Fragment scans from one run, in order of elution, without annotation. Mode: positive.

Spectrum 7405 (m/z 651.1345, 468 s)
  (66.910 : 21)
  (101.061 : 21)
  (103.018 : 21)
  (130.013 : 21)
  (138.109 : 21)
  (169.074 : 21)
  (170.787 : 21)
  (179.907 : 21)
  (184.790 : 21)
  (207.162 : 21)
  (217.101 : 21)
  (227.112 : 21)
  (344.032 : 42)
  (346.048 : 42)
  (378.002 : 42)
  (522.108 : 129)
  (633.131 : 42)
  (651.129 : 999)

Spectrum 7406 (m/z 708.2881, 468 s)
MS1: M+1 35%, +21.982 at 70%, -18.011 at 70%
  (75.074 : 250)
  (84.046 : 250)
  (129.824 : 250)
  (136.043 : 250)
  (138.055 : 749)
  (171.120 : 500)
  (184.078 : 500)
  (186.087 : 250)
  (191.906 : 250)
  (192.212 : 250)
  (204.097 : 999)
  (222.103 : 749)
  (366.153 : 999)
  (384.170 : 500)
  (530.012 : 500)
  (546.214 : 749)
  (648.030 : 500)
  (651.154 : 749)

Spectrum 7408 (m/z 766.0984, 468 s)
  (70.066 : 108)
  (136.077 : 108)
  (242.190 : 72)
  (330.082 : 72)
  (353.182 : 72)
  (394.940 : 72)
  (410.043 : 72)
  (428.057 : 72)
  (432.033 : 72)
  (490.004 : 108)
  (508.020 : 349)
  (530.005 : 203)
  (604.051 : 999)
  (622.054 : 268)
  (626.032 : 360)
  (644.040 : 245)
  (668.111 : 144)
  (744.125 : 108)

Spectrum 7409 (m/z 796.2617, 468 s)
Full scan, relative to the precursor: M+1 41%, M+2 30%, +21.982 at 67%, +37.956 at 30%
  (70.067 : 12)
  (125.004 : 12)
  (184.080 : 999)
  (796.252 : 24)

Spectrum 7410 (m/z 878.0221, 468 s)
  (72.081 : 299)
  (184.080 : 999)
  (217.153 : 179)
  (245.145 : 179)
  (373.203 : 179)
  (573.846 : 179)
  (633.353 : 239)
  (634.358 : 179)
  (717.919 : 618)
  (718.420 : 239)
  (746.465 : 504)
  (747.468 : 179)
  (766.655 : 179)
  (767.453 : 239)
  (799.733 : 428)
  (800.000 : 179)
  (802.490 : 179)
  (803.494 : 179)

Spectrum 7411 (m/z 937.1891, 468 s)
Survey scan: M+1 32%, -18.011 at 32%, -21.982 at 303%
  (367.149 : 277)
  (392.191 : 277)
  (490.763 : 277)
  (613.180 : 554)
  (710.816 : 277)
  (717.926 : 277)
  (718.427 : 277)
  (734.114 : 999)
  (746.446 : 415)
  (766.869 : 415)
  (767.464 : 277)
  (799.479 : 277)
  (817.505 : 277)
  (878.173 : 277)
  (933.316 : 415)
  (933.544 : 693)
  (933.827 : 415)
  (937.197 : 554)

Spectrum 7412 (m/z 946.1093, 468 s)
  (184.080 : 122)
  (232.052 : 122)
  (240.119 : 122)
  (245.156 : 122)
  (287.841 : 122)
  (308.069 : 122)
  (309.163 : 122)
  (348.095 : 244)
  (394.228 : 244)
  (428.031 : 244)
  (524.081 : 244)
  (542.093 : 828)
  (626.764 : 244)
  (734.111 : 244)
  (878.186 : 244)
  (937.060 : 488)
  (937.584 : 488)
  (946.107 : 999)

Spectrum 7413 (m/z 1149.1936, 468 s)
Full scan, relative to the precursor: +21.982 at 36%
  (182.149 : 24)
  (184.080 : 47)
  (188.850 : 24)
  (213.139 : 24)
  (230.778 : 24)
  (297.833 : 24)
  (362.738 : 24)
  (388.833 : 47)
  (418.855 : 47)
  (524.081 : 71)
  (542.099 : 118)
  (613.176 : 71)
  (750.175 : 47)
  (873.515 : 47)
  (891.702 : 47)
  (946.107 : 999)
  (947.093 : 47)
  (1119.232 : 47)

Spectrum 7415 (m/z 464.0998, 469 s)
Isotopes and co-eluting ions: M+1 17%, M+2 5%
  (136.066 : 11)
  (162.083 : 11)
  (206.071 : 15)
  (234.071 : 38)
  (252.087 : 999)
  (464.102 : 19)

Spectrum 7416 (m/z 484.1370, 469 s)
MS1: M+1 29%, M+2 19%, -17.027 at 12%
  (130.060 : 65)
  (131.051 : 65)
  (145.065 : 44)
  (177.038 : 188)
  (179.060 : 87)
  (185.042 : 44)
  (199.076 : 65)
  (209.009 : 170)
  (211.027 : 155)
  (231.049 : 259)
  (235.029 : 233)
  (252.083 : 999)
  (257.088 : 65)
  (306.089 : 65)
  (355.089 : 504)
  (409.099 : 179)
  (421.113 : 65)
  (484.136 : 120)

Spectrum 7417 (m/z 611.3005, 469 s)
  (102.061 : 179)
  (130.055 : 89)
  (145.067 : 89)
  (177.040 : 179)
  (179.054 : 89)
  (184.084 : 999)
  (210.990 : 89)
  (221.097 : 89)
  (222.093 : 89)
  (231.053 : 357)
  (235.022 : 89)
  (242.031 : 89)
  (248.061 : 89)
  (271.036 : 89)
  (355.089 : 357)
  (356.083 : 493)
  (421.105 : 179)
  (475.115 : 179)

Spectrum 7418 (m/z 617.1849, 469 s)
  (70.066 : 86)
  (179.033 : 86)
  (184.074 : 86)
  (233.051 : 215)
  (235.054 : 129)
  (356.088 : 129)
  (357.088 : 392)
  (358.093 : 393)
  (359.088 : 999)
  (411.103 : 129)
  (412.098 : 129)
  (413.100 : 215)
  (486.120 : 129)
  (487.146 : 172)
  (488.136 : 614)
  (542.152 : 419)
  (599.173 : 378)
  (617.181 : 751)

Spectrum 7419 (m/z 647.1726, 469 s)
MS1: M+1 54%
  (70.070 : 24)
  (86.102 : 24)
  (125.005 : 48)
  (179.030 : 24)
  (184.076 : 999)
  (185.053 : 24)
  (231.060 : 24)
  (233.051 : 24)
  (239.766 : 24)
  (259.783 : 24)
  (357.094 : 48)
  (359.083 : 48)
  (488.142 : 71)
  (541.157 : 48)
  (542.162 : 48)
  (599.201 : 48)
  (617.181 : 71)
  (647.176 : 71)

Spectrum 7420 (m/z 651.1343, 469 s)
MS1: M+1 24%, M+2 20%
  (102.056 : 15)
  (129.106 : 8)
  (155.917 : 8)
  (184.078 : 30)
  (204.103 : 8)
  (231.057 : 8)
  (233.899 : 8)
  (273.189 : 8)
  (288.079 : 15)
  (344.040 : 30)
  (346.055 : 15)
  (378.032 : 23)
  (465.069 : 15)
  (522.089 : 156)
  (576.120 : 23)
  (633.127 : 92)
  (649.158 : 15)
  (651.139 : 999)

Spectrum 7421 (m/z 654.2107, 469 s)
  (77.100 : 60)
  (86.095 : 60)
  (163.096 : 60)
  (171.083 : 120)
  (221.923 : 60)
  (340.398 : 60)
  (355.089 : 60)
  (363.097 : 60)
  (381.088 : 60)
  (398.113 : 60)
  (522.095 : 180)
  (525.160 : 299)
  (562.157 : 120)
  (633.134 : 120)
  (636.211 : 120)
  (637.200 : 239)
  (651.136 : 999)
  (654.209 : 782)

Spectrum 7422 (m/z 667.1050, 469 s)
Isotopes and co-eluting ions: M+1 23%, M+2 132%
  (120.081 : 46)
  (163.063 : 46)
  (184.080 : 46)
  (274.110 : 46)
  (288.082 : 115)
  (317.016 : 46)
  (318.025 : 46)
  (360.013 : 69)
  (362.021 : 115)
  (393.994 : 92)
  (430.072 : 46)
  (435.038 : 115)
  (520.036 : 46)
  (538.059 : 179)
  (592.067 : 147)
  (649.097 : 191)
  (654.202 : 69)
  (667.109 : 999)

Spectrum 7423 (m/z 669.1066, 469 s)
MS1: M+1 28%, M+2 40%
  (184.084 : 31)
  (206.065 : 46)
  (231.049 : 46)
  (266.958 : 46)
  (274.112 : 61)
  (289.001 : 31)
  (292.966 : 31)
  (306.082 : 31)
  (320.959 : 88)
  (362.016 : 46)
  (364.027 : 61)
  (395.999 : 192)
  (437.025 : 77)
  (540.043 : 77)
  (594.076 : 152)
  (651.093 : 99)
  (667.105 : 91)
  (669.099 : 999)

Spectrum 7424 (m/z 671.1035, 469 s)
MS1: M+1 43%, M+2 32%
  (231.060 : 40)
  (256.104 : 40)
  (268.932 : 40)
  (322.957 : 60)
  (364.016 : 40)
  (366.027 : 40)
  (379.983 : 40)
  (396.005 : 60)
  (397.993 : 176)
  (412.988 : 40)
  (439.028 : 60)
  (540.063 : 60)
  (542.057 : 111)
  (596.078 : 60)
  (651.118 : 40)
  (653.095 : 60)
  (669.106 : 121)
  (671.111 : 999)

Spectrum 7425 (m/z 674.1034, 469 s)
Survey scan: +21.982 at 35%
  (64.958 : 140)
  (86.100 : 140)
  (149.071 : 140)
  (162.995 : 140)
  (171.039 : 140)
  (175.795 : 140)
  (184.087 : 140)
  (211.049 : 140)
  (213.131 : 140)
  (245.070 : 561)
  (277.029 : 561)
  (305.989 : 281)
  (323.025 : 701)
  (324.028 : 281)
  (369.020 : 999)
  (397.982 : 281)
  (671.111 : 989)
  (674.107 : 701)

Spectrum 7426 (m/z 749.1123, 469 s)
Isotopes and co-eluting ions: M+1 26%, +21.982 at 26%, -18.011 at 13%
  (72.083 : 24)
  (84.043 : 24)
  (86.096 : 24)
  (122.132 : 24)
  (182.839 : 24)
  (184.080 : 24)
  (225.883 : 24)
  (234.008 : 24)
  (260.193 : 24)
  (272.045 : 24)
  (323.035 : 24)
  (323.191 : 24)
  (336.739 : 24)
  (338.058 : 24)
  (522.082 : 48)
  (633.123 : 48)
  (651.139 : 999)
  (689.099 : 48)

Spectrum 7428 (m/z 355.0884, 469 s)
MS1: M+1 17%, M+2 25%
  (73.021 : 333)
  (113.023 : 666)
  (114.027 : 333)
  (130.061 : 666)
  (131.047 : 666)
  (162.031 : 333)
  (177.038 : 999)
  (180.058 : 333)
  (186.081 : 333)
  (186.187 : 333)
  (235.037 : 333)
  (251.127 : 285)
  (252.074 : 285)
  (252.925 : 285)
  (285.264 : 333)
  (314.108 : 333)
  (317.104 : 666)
  (336.105 : 333)

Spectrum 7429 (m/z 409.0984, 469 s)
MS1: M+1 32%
  (72.083 : 176)
  (113.020 : 176)
  (120.919 : 176)
  (130.053 : 176)
  (155.096 : 176)
  (164.156 : 176)
  (179.180 : 176)
  (184.084 : 176)
  (199.074 : 176)
  (226.126 : 176)
  (227.285 : 176)
  (231.049 : 999)
  (235.016 : 176)
  (283.118 : 176)
  (293.796 : 176)
  (330.161 : 353)
  (350.033 : 176)
  (386.191 : 176)

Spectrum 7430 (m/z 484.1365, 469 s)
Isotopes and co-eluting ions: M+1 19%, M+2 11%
  (112.043 : 37)
  (130.057 : 209)
  (131.051 : 74)
  (145.076 : 37)
  (177.038 : 546)
  (179.054 : 144)
  (199.080 : 74)
  (209.011 : 222)
  (211.025 : 249)
  (231.049 : 460)
  (235.026 : 304)
  (257.095 : 55)
  (288.072 : 55)
  (298.061 : 55)
  (308.101 : 55)
  (355.091 : 999)
  (409.099 : 192)
  (466.130 : 55)

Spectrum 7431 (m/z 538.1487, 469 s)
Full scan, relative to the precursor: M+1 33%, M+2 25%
  (73.048 : 98)
  (130.058 : 98)
  (177.130 : 98)
  (187.072 : 98)
  (199.080 : 147)
  (209.011 : 244)
  (223.066 : 98)
  (231.053 : 999)
  (235.033 : 147)
  (265.037 : 244)
  (281.064 : 147)
  (283.066 : 147)
  (288.069 : 98)
  (308.104 : 98)
  (322.060 : 98)
  (355.086 : 244)
  (409.107 : 462)
  (538.144 : 739)

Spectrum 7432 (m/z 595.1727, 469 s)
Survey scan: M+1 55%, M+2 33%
  (43.038 : 97)
  (47.033 : 97)
  (149.046 : 97)
  (181.064 : 193)
  (184.089 : 97)
  (211.023 : 97)
  (224.057 : 97)
  (227.118 : 97)
  (231.055 : 193)
  (232.007 : 193)
  (288.077 : 387)
  (289.689 : 193)
  (322.068 : 193)
  (340.068 : 193)
  (466.130 : 387)
  (520.141 : 193)
  (538.160 : 193)
  (595.176 : 999)

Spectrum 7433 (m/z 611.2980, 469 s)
  (66.088 : 115)
  (86.100 : 115)
  (125.004 : 230)
  (136.061 : 115)
  (147.030 : 115)
  (177.036 : 115)
  (184.080 : 999)
  (185.078 : 115)
  (201.124 : 115)
  (204.089 : 115)
  (208.970 : 115)
  (231.049 : 230)
  (287.047 : 230)
  (355.091 : 230)
  (356.090 : 345)
  (421.102 : 230)
  (492.150 : 230)
  (595.159 : 230)

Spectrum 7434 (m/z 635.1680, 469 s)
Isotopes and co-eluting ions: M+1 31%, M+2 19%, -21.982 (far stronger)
  (233.012 : 6)
  (278.096 : 8)
  (296.091 : 8)
  (362.058 : 33)
  (377.071 : 32)
  (488.114 : 8)
  (506.118 : 216)
  (560.126 : 6)
  (617.143 : 25)
  (618.142 : 8)
  (633.229 : 8)
  (635.169 : 999)

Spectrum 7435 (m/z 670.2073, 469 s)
  (184.085 : 32)
  (231.049 : 32)
  (298.066 : 32)
  (355.099 : 32)
  (362.050 : 47)
  (364.024 : 32)
  (377.060 : 32)
  (377.983 : 32)
  (396.013 : 32)
  (397.001 : 79)
  (421.113 : 32)
  (466.127 : 63)
  (489.093 : 32)
  (506.109 : 235)
  (541.157 : 105)
  (595.179 : 79)
  (635.165 : 999)
  (652.090 : 47)

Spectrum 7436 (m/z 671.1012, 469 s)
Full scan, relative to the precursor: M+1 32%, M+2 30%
  (268.939 : 61)
  (274.110 : 41)
  (290.987 : 41)
  (294.970 : 41)
  (320.969 : 41)
  (322.956 : 101)
  (332.033 : 41)
  (356.093 : 41)
  (364.021 : 41)
  (366.027 : 81)
  (379.983 : 41)
  (398.001 : 225)
  (413.002 : 81)
  (542.050 : 167)
  (542.158 : 81)
  (596.064 : 101)
  (653.099 : 101)
  (671.107 : 999)

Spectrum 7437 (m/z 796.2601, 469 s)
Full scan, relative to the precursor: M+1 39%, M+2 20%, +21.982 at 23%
  (86.100 : 13)
  (184.080 : 999)
  (671.111 : 16)
  (796.251 : 24)

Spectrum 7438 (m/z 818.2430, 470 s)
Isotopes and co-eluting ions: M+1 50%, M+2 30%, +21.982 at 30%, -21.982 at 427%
  (86.099 : 36)
  (104.108 : 54)
  (112.858 : 18)
  (146.991 : 36)
  (184.080 : 513)
  (189.817 : 18)
  (200.154 : 18)
  (201.116 : 18)
  (206.063 : 449)
  (215.916 : 18)
  (226.966 : 18)
  (244.108 : 18)
  (281.128 : 18)
  (295.135 : 18)
  (635.187 : 54)
  (689.194 : 36)
  (796.247 : 54)
  (818.248 : 999)

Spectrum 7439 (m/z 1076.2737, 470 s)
  (184.082 : 51)
  (206.065 : 26)
  (209.828 : 26)
  (223.752 : 26)
  (235.919 : 26)
  (285.893 : 26)
  (295.743 : 26)
  (303.019 : 26)
  (412.143 : 26)
  (418.001 : 26)
  (484.145 : 51)
  (613.190 : 999)
  (635.190 : 51)
  (644.183 : 51)
  (818.244 : 168)
  (967.512 : 51)
  (1053.623 : 51)
  (1076.279 : 51)

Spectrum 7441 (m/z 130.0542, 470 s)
  (41.041 : 250)
  (43.020 : 250)
  (46.032 : 214)
  (47.918 : 214)
  (51.039 : 214)
  (53.926 : 214)
  (56.049 : 250)
  (57.072 : 214)
  (59.959 : 214)
  (60.954 : 214)
  (64.897 : 214)
  (66.032 : 214)
  (67.887 : 214)
  (68.927 : 214)
  (70.068 : 999)
  (70.984 : 214)
  (84.051 : 250)
  (110.918 : 250)

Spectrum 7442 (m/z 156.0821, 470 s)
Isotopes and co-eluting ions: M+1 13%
  (56.049 : 96)
  (58.065 : 33)
  (66.035 : 16)
  (68.051 : 78)
  (70.960 : 16)
  (72.941 : 25)
  (81.045 : 90)
  (82.054 : 220)
  (83.063 : 829)
  (93.047 : 464)
  (95.065 : 97)
  (110.073 : 999)
  (111.057 : 16)
  (142.957 : 16)

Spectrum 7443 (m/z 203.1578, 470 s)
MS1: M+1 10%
  (46.067 : 166)
  (70.067 : 999)
  (71.062 : 308)
  (72.081 : 52)
  (88.087 : 153)
  (97.077 : 11)
  (110.075 : 18)
  (115.092 : 14)
  (116.073 : 145)
  (158.134 : 152)
  (203.160 : 14)

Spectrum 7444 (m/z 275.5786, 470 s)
  (55.028 : 83)
  (68.056 : 83)
  (70.066 : 999)
  (71.061 : 416)
  (72.087 : 83)
  (76.021 : 83)
  (81.107 : 83)
  (84.048 : 83)
  (88.097 : 166)
  (92.007 : 83)
  (116.076 : 333)
  (126.057 : 166)
  (130.052 : 83)
  (135.828 : 83)
  (136.934 : 333)
  (142.038 : 166)
  (158.139 : 333)
  (216.908 : 166)

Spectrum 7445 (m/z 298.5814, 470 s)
  (70.063 : 333)
  (76.037 : 333)
  (81.958 : 333)
  (84.048 : 999)
  (130.052 : 333)
  (136.066 : 666)
  (137.064 : 333)
  (152.045 : 333)
  (155.086 : 666)
  (165.801 : 333)
  (177.132 : 333)
  (181.954 : 333)
  (205.045 : 333)
  (205.793 : 333)
  (234.962 : 333)
  (239.125 : 333)
  (239.864 : 333)
  (243.050 : 333)

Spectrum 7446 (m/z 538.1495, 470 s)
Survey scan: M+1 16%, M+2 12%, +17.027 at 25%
  (59.041 : 75)
  (76.034 : 75)
  (113.924 : 75)
  (147.066 : 150)
  (155.091 : 150)
  (199.078 : 150)
  (223.076 : 226)
  (231.053 : 999)
  (265.044 : 150)
  (282.057 : 226)
  (283.051 : 150)
  (288.086 : 150)
  (308.101 : 150)
  (322.065 : 150)
  (409.105 : 301)
  (505.145 : 150)
  (520.125 : 150)
  (538.154 : 487)

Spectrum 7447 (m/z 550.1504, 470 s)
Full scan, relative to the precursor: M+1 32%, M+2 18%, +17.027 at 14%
  (104.111 : 112)
  (136.046 : 112)
  (177.040 : 999)
  (184.082 : 279)
  (211.082 : 167)
  (221.095 : 112)
  (231.049 : 558)
  (243.048 : 223)
  (245.077 : 112)
  (271.024 : 112)
  (275.027 : 112)
  (306.097 : 112)
  (367.149 : 448)
  (421.102 : 494)
  (475.121 : 279)
  (532.110 : 112)
  (538.137 : 112)
  (550.156 : 223)

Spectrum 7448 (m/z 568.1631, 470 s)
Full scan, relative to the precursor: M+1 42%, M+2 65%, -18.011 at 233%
  (136.043 : 122)
  (177.038 : 999)
  (211.080 : 184)
  (231.057 : 306)
  (235.033 : 122)
  (243.053 : 245)
  (245.064 : 122)
  (252.085 : 184)
  (271.024 : 122)
  (274.140 : 122)
  (306.087 : 424)
  (318.068 : 184)
  (346.079 : 122)
  (403.101 : 122)
  (421.099 : 626)
  (475.130 : 306)
  (518.933 : 122)
  (550.146 : 425)

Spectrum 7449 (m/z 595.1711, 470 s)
  (57.079 : 126)
  (84.046 : 126)
  (86.098 : 126)
  (151.967 : 126)
  (157.047 : 126)
  (177.040 : 253)
  (180.092 : 126)
  (181.064 : 253)
  (184.082 : 253)
  (189.069 : 126)
  (208.219 : 126)
  (211.029 : 126)
  (216.102 : 126)
  (288.074 : 253)
  (307.086 : 253)
  (421.099 : 379)
  (466.118 : 379)
  (595.179 : 999)

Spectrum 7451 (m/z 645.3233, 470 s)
  (130.055 : 16)
  (173.131 : 30)
  (177.038 : 47)
  (209.019 : 16)
  (211.029 : 33)
  (231.053 : 127)
  (235.031 : 34)
  (265.047 : 17)
  (355.091 : 999)
  (409.105 : 188)
  (421.110 : 21)
  (466.127 : 53)
  (484.142 : 745)
  (487.745 : 37)
  (516.114 : 20)
  (538.154 : 210)
  (595.172 : 184)
  (613.193 : 470)

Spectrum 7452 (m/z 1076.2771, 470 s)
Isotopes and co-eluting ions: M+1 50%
  (167.157 : 50)
  (173.118 : 50)
  (184.082 : 50)
  (192.056 : 50)
  (201.130 : 50)
  (204.093 : 101)
  (205.108 : 50)
  (316.156 : 50)
  (354.067 : 50)
  (355.081 : 50)
  (367.157 : 50)
  (378.308 : 50)
  (487.748 : 151)
  (516.107 : 101)
  (613.180 : 999)
  (619.320 : 101)
  (731.379 : 101)
  (975.502 : 101)

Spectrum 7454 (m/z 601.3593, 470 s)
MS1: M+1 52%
  (70.069 : 63)
  (86.103 : 31)
  (104.111 : 31)
  (116.074 : 31)
  (126.065 : 63)
  (167.113 : 31)
  (195.120 : 94)
  (206.866 : 31)
  (213.139 : 94)
  (262.092 : 31)
  (292.189 : 63)
  (310.187 : 219)
  (321.289 : 31)
  (351.193 : 31)
  (407.242 : 791)
  (487.751 : 209)
  (504.311 : 197)
  (601.356 : 999)

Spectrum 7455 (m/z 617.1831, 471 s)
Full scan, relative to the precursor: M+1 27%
  (211.006 : 120)
  (213.020 : 120)
  (232.056 : 179)
  (233.044 : 239)
  (256.100 : 179)
  (357.086 : 632)
  (358.095 : 360)
  (359.077 : 767)
  (407.248 : 299)
  (413.105 : 299)
  (486.147 : 179)
  (487.143 : 299)
  (488.130 : 999)
  (541.151 : 239)
  (542.158 : 239)
  (599.166 : 299)
  (601.363 : 299)
  (617.185 : 689)

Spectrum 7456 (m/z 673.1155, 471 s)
  (72.087 : 130)
  (184.076 : 65)
  (185.082 : 65)
  (187.089 : 130)
  (198.862 : 65)
  (215.159 : 65)
  (324.952 : 130)
  (327.722 : 130)
  (359.083 : 130)
  (366.000 : 130)
  (399.991 : 130)
  (413.111 : 130)
  (542.142 : 130)
  (544.064 : 130)
  (598.038 : 130)
  (617.192 : 195)
  (655.111 : 195)
  (673.107 : 999)

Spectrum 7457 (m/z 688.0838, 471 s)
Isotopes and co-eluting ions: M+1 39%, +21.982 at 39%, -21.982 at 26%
  (43.928 : 57)
  (64.066 : 57)
  (70.067 : 115)
  (109.032 : 57)
  (126.057 : 115)
  (150.064 : 57)
  (168.070 : 172)
  (184.080 : 57)
  (186.091 : 57)
  (204.103 : 57)
  (206.031 : 115)
  (229.143 : 57)
  (248.038 : 230)
  (266.050 : 115)
  (270.858 : 57)
  (274.005 : 57)
  (284.064 : 999)
  (641.742 : 115)

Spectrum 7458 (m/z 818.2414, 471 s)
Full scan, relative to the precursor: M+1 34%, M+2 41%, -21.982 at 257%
  (48.995 : 14)
  (66.916 : 14)
  (70.067 : 14)
  (86.100 : 14)
  (104.108 : 29)
  (146.979 : 29)
  (180.097 : 14)
  (184.082 : 186)
  (189.777 : 14)
  (197.791 : 14)
  (204.086 : 29)
  (206.059 : 217)
  (235.175 : 14)
  (273.159 : 14)
  (284.086 : 29)
  (635.158 : 72)
  (800.238 : 29)
  (818.232 : 999)

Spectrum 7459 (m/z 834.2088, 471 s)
  (104.111 : 245)
  (151.860 : 123)
  (183.160 : 123)
  (184.082 : 245)
  (189.040 : 123)
  (200.017 : 123)
  (206.063 : 123)
  (220.187 : 123)
  (222.038 : 491)
  (322.194 : 123)
  (346.191 : 123)
  (347.118 : 123)
  (354.948 : 123)
  (356.040 : 123)
  (357.062 : 123)
  (362.179 : 123)
  (798.418 : 245)
  (818.256 : 999)

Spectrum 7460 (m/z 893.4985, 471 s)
  (70.064 : 41)
  (172.134 : 20)
  (178.025 : 41)
  (183.160 : 20)
  (184.049 : 20)
  (187.135 : 20)
  (204.103 : 41)
  (244.097 : 20)
  (302.085 : 20)
  (308.237 : 20)
  (315.701 : 20)
  (347.830 : 20)
  (355.025 : 20)
  (387.175 : 41)
  (486.240 : 41)
  (538.167 : 41)
  (834.221 : 41)
  (893.490 : 999)

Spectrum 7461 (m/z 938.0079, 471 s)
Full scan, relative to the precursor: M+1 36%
  (136.079 : 76)
  (167.086 : 76)
  (184.074 : 76)
  (261.980 : 76)
  (316.128 : 76)
  (366.312 : 76)
  (367.141 : 76)
  (378.787 : 76)
  (419.736 : 76)
  (442.228 : 76)
  (444.116 : 76)
  (614.161 : 153)
  (840.198 : 306)
  (893.221 : 153)
  (893.503 : 999)
  (893.847 : 490)
  (894.183 : 153)
  (938.006 : 722)

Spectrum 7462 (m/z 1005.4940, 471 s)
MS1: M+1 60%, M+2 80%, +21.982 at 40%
  (86.096 : 57)
  (92.886 : 57)
  (139.930 : 57)
  (184.089 : 114)
  (216.877 : 57)
  (249.106 : 57)
  (252.161 : 57)
  (288.341 : 57)
  (306.975 : 57)
  (394.100 : 114)
  (485.076 : 57)
  (525.234 : 57)
  (538.297 : 57)
  (893.856 : 114)
  (937.993 : 171)
  (938.527 : 114)
  (998.518 : 114)
  (1005.489 : 999)

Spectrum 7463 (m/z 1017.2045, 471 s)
  (184.082 : 189)
  (204.092 : 283)
  (206.055 : 94)
  (223.154 : 94)
  (314.701 : 94)
  (326.385 : 94)
  (367.160 : 94)
  (379.734 : 94)
  (401.911 : 94)
  (422.201 : 94)
  (426.776 : 94)
  (438.359 : 94)
  (445.200 : 94)
  (480.435 : 94)
  (484.129 : 94)
  (520.949 : 94)
  (613.183 : 999)
  (1005.471 : 283)

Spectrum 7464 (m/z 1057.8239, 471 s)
  (234.152 : 218)
  (301.282 : 109)
  (314.339 : 109)
  (344.149 : 109)
  (347.157 : 109)
  (367.157 : 109)
  (613.179 : 437)
  (755.929 : 218)
  (892.911 : 218)
  (930.514 : 218)
  (977.060 : 218)
  (1017.400 : 218)
  (1054.243 : 328)
  (1054.444 : 218)
  (1054.691 : 218)
  (1054.841 : 218)
  (1055.818 : 218)
  (1057.828 : 999)

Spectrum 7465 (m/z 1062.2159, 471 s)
  (226.817 : 200)
  (236.790 : 200)
  (308.082 : 200)
  (355.070 : 200)
  (359.312 : 200)
  (360.215 : 200)
  (613.176 : 400)
  (631.385 : 400)
  (635.176 : 799)
  (1054.230 : 599)
  (1054.394 : 400)
  (1057.705 : 599)
  (1057.842 : 599)
  (1058.030 : 999)
  (1058.208 : 999)
  (1058.423 : 799)
  (1058.619 : 400)
  (1062.217 : 994)

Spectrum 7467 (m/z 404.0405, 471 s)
  (48.030 : 114)
  (77.062 : 114)
  (97.027 : 114)
  (112.052 : 999)
  (129.018 : 114)
  (146.081 : 114)
  (184.087 : 114)
  (223.137 : 114)
  (223.956 : 114)
  (224.148 : 229)
  (224.956 : 114)
  (225.898 : 114)
  (226.088 : 229)
  (226.286 : 229)
  (226.980 : 229)
  (227.934 : 114)
  (259.095 : 98)
  (260.019 : 98)

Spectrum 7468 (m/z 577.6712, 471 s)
  (70.071 : 104)
  (72.065 : 104)
  (86.099 : 520)
  (112.052 : 312)
  (129.108 : 104)
  (147.122 : 104)
  (171.083 : 104)
  (182.077 : 104)
  (184.082 : 208)
  (185.076 : 104)
  (187.112 : 208)
  (244.173 : 999)
  (327.203 : 208)
  (371.744 : 416)
  (372.240 : 312)
  (385.755 : 208)
  (558.328 : 208)
  (577.680 : 520)

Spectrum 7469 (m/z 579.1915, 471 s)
  (82.907 : 105)
  (83.046 : 105)
  (112.129 : 105)
  (142.060 : 105)
  (145.067 : 105)
  (177.040 : 105)
  (184.083 : 315)
  (211.027 : 210)
  (231.049 : 315)
  (288.072 : 210)
  (304.076 : 999)
  (375.114 : 210)
  (450.142 : 315)
  (456.060 : 210)
  (504.153 : 210)
  (561.187 : 420)
  (577.673 : 315)
  (579.187 : 210)

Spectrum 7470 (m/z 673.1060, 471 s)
  (86.104 : 88)
  (130.052 : 88)
  (184.078 : 88)
  (312.771 : 88)
  (321.803 : 88)
  (328.710 : 88)
  (330.831 : 88)
  (334.031 : 88)
  (368.038 : 175)
  (399.991 : 175)
  (441.014 : 88)
  (458.133 : 88)
  (470.988 : 88)
  (483.165 : 88)
  (544.061 : 175)
  (554.035 : 88)
  (598.073 : 175)
  (673.115 : 999)

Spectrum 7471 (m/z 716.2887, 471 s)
  (70.066 : 43)
  (72.081 : 65)
  (120.086 : 43)
  (130.991 : 21)
  (143.061 : 21)
  (148.038 : 21)
  (149.014 : 21)
  (151.064 : 21)
  (164.041 : 21)
  (168.058 : 21)
  (171.120 : 21)
  (180.093 : 999)
  (184.082 : 65)
  (193.909 : 21)
  (232.116 : 21)
  (613.186 : 43)
  (673.118 : 43)
  (702.347 : 43)

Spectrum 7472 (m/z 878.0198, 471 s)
  (70.067 : 142)
  (72.084 : 190)
  (86.098 : 190)
  (180.093 : 190)
  (184.080 : 142)
  (520.295 : 142)
  (573.839 : 237)
  (633.367 : 237)
  (689.401 : 190)
  (703.927 : 190)
  (717.922 : 999)
  (718.423 : 190)
  (746.461 : 427)
  (747.452 : 190)
  (767.468 : 237)
  (767.951 : 190)
  (803.469 : 190)
  (842.167 : 190)

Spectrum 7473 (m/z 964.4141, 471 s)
  (86.099 : 89)
  (184.082 : 89)
  (204.099 : 89)
  (312.138 : 89)
  (401.181 : 177)
  (437.215 : 89)
  (528.211 : 256)
  (613.214 : 89)
  (711.734 : 89)
  (746.476 : 133)
  (773.127 : 89)
  (933.299 : 133)
  (933.560 : 177)
  (946.400 : 177)
  (958.327 : 133)
  (958.567 : 133)
  (958.832 : 133)
  (964.415 : 999)

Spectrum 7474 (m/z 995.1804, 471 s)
  (184.078 : 666)
  (242.116 : 333)
  (250.090 : 333)
  (267.232 : 333)
  (367.152 : 333)
  (373.151 : 666)
  (381.263 : 333)
  (383.993 : 333)
  (387.969 : 333)
  (406.933 : 333)
  (407.475 : 333)
  (408.153 : 333)
  (433.237 : 333)
  (688.143 : 666)
  (707.361 : 666)
  (962.042 : 666)
  (964.436 : 999)
  (982.603 : 666)

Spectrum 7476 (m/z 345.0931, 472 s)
  (98.995 : 77)
  (101.954 : 77)
  (122.075 : 999)
  (126.044 : 154)
  (136.069 : 77)
  (196.093 : 77)
  (220.836 : 66)
  (221.266 : 66)
  (221.858 : 66)
  (223.208 : 66)
  (224.022 : 66)
  (225.906 : 66)
  (228.852 : 66)
  (229.088 : 66)
  (229.822 : 66)
  (238.098 : 77)
  (288.003 : 77)
  (328.104 : 77)

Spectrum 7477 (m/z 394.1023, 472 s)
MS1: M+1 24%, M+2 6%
  (58.982 : 14)
  (69.014 : 14)
  (72.055 : 14)
  (86.039 : 81)
  (89.067 : 14)
  (97.054 : 538)
  (137.063 : 29)
  (139.059 : 29)
  (140.062 : 29)
  (147.087 : 29)
  (154.064 : 29)
  (182.083 : 999)
  (291.059 : 29)
  (298.061 : 29)
  (309.074 : 141)
  (314.138 : 29)
  (377.071 : 29)
  (394.100 : 113)

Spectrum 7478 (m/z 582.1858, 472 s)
  (53.063 : 250)
  (61.896 : 250)
  (97.051 : 500)
  (121.088 : 250)
  (136.046 : 250)
  (148.068 : 250)
  (177.038 : 500)
  (182.085 : 749)
  (184.082 : 250)
  (231.055 : 250)
  (235.035 : 500)
  (246.183 : 250)
  (250.101 : 250)
  (258.065 : 250)
  (355.089 : 749)
  (453.180 : 500)
  (565.163 : 500)
  (582.185 : 999)

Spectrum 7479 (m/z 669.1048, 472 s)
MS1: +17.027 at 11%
  (66.072 : 34)
  (70.068 : 34)
  (72.080 : 34)
  (155.081 : 34)
  (161.106 : 34)
  (184.078 : 136)
  (200.935 : 34)
  (274.122 : 68)
  (320.962 : 170)
  (362.002 : 68)
  (364.019 : 68)
  (395.988 : 392)
  (411.009 : 68)
  (437.028 : 68)
  (540.066 : 102)
  (594.066 : 136)
  (651.093 : 102)
  (669.099 : 999)

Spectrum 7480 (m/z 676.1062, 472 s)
  (70.067 : 177)
  (113.052 : 177)
  (175.069 : 177)
  (245.064 : 177)
  (262.062 : 177)
  (281.036 : 354)
  (320.952 : 177)
  (325.026 : 531)
  (326.007 : 177)
  (340.849 : 177)
  (349.738 : 177)
  (367.111 : 177)
  (371.021 : 354)
  (371.766 : 177)
  (425.233 : 177)
  (437.022 : 177)
  (472.789 : 177)
  (669.099 : 999)

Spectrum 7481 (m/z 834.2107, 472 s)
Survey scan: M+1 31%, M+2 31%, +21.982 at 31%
  (70.066 : 169)
  (86.098 : 84)
  (104.114 : 169)
  (136.076 : 84)
  (151.049 : 84)
  (172.090 : 84)
  (184.076 : 169)
  (222.049 : 169)
  (302.178 : 84)
  (307.779 : 84)
  (316.151 : 84)
  (316.386 : 84)
  (330.100 : 84)
  (355.091 : 84)
  (356.083 : 84)
  (357.080 : 84)
  (574.277 : 169)
  (834.217 : 999)

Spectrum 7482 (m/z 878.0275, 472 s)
  (184.085 : 386)
  (217.138 : 386)
  (245.145 : 386)
  (373.203 : 644)
  (517.302 : 515)
  (573.839 : 386)
  (574.341 : 386)
  (633.378 : 717)
  (634.376 : 386)
  (689.387 : 515)
  (717.919 : 981)
  (718.442 : 644)
  (746.458 : 999)
  (747.475 : 515)
  (767.059 : 515)
  (767.464 : 515)
  (817.505 : 644)
  (845.781 : 515)

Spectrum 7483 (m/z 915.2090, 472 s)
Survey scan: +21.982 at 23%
  (120.083 : 27)
  (162.028 : 27)
  (179.050 : 40)
  (184.091 : 27)
  (233.068 : 27)
  (256.145 : 27)
  (308.102 : 999)
  (395.996 : 27)
  (489.028 : 27)
  (583.087 : 27)
  (613.190 : 27)
  (614.172 : 27)
  (651.140 : 27)
  (712.128 : 670)
  (760.484 : 27)
  (795.970 : 27)
  (797.414 : 27)
  (886.527 : 40)

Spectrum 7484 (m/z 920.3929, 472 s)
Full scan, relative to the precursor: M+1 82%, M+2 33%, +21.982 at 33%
  (70.070 : 39)
  (126.060 : 39)
  (184.082 : 39)
  (190.089 : 58)
  (204.101 : 97)
  (298.117 : 97)
  (357.150 : 307)
  (366.161 : 58)
  (393.177 : 230)
  (528.211 : 406)
  (613.190 : 58)
  (712.128 : 78)
  (731.307 : 58)
  (758.331 : 174)
  (902.385 : 58)
  (915.290 : 58)
  (915.464 : 58)
  (920.387 : 999)

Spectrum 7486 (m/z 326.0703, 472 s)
  (76.024 : 500)
  (84.047 : 999)
  (86.098 : 250)
  (97.033 : 500)
  (104.113 : 250)
  (105.088 : 250)
  (107.997 : 250)
  (110.125 : 250)
  (122.076 : 250)
  (130.063 : 250)
  (134.044 : 250)
  (140.005 : 250)
  (141.829 : 250)
  (146.068 : 250)
  (146.993 : 250)
  (155.072 : 250)
  (185.042 : 500)
  (206.065 : 749)

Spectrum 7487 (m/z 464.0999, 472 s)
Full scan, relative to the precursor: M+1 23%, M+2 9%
  (97.030 : 12)
  (136.064 : 30)
  (162.085 : 18)
  (188.065 : 12)
  (192.062 : 12)
  (206.081 : 12)
  (216.894 : 12)
  (234.071 : 30)
  (252.081 : 999)
  (341.020 : 12)
  (464.105 : 30)

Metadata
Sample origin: Homo sapiens
Instrument: ABI Sciex 6600 TripleTOF
Material: breast cancer cells
Strain: MCF-7
Genotype: YEATS9 knockdown
This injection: sample source: MCF-7 cell; chromatography: Reversed phase; ACQUITY UPLC BEH Amide (100 x 2.1mm,1.7um)
Dataset: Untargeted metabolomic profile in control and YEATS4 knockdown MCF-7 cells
